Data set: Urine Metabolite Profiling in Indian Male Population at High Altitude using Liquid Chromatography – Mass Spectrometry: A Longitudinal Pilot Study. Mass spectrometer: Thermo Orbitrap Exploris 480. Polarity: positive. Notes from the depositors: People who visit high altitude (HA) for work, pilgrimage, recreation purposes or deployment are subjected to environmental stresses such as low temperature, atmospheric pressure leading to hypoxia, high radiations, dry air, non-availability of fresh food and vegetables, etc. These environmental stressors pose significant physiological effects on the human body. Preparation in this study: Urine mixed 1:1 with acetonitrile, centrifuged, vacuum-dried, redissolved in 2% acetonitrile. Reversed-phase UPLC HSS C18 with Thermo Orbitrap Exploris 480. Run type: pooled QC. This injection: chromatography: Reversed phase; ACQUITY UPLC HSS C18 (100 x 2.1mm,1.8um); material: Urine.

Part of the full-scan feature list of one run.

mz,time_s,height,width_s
313.213,427,8.1e6,5
380.192,427,7.1e6,9
372.275,427,6.7e6,4
527.285,427,6.7e6,5
411.164,427,6.2e6,5
501.263,427,5.5e6,4
335.222,427,5.3e6,6
325.201,427,5.1e6,12
373.186,427,5.1e6,5
376.233,427,3.1e6,8
446.202,428,9.1e6,6
279.159,428,5.3e6,17
233.121,428,4.9e6,5
177.127,428,4.3e6,9
361.186,428,3.9e6,5
500.249,428,3.1e6,9
487.254,428,3.0e6,18
558.186,428,2.6e6,6
503.224,428,2.5e6,7
368.153,429,2.0e7,5
416.155,429,2.0e7,5
472.218,429,1.6e7,5
243.159,429,1.3e7,3
292.158,429,1.2e7,5
460.218,429,1.1e7,11
153.127,429,9.7e6,5
415.197,429,8.8e6,7
268.100,429,8.6e6,4
290.142,429,4.6e6,7
453.210,429,4.1e6,4
283.191,429,3.5e6,48
135.117,429,2.7e6,25
199.148,429,2.5e6,18
145.101,429,2.5e6,15
404.192,429,2.2e7,7
272.168,429,1.8e7,5
223.097,429,6.9e6,7
486.197,429,6.5e6,4
334.129,429,4.2e6,3
418.244,429,2.8e6,6
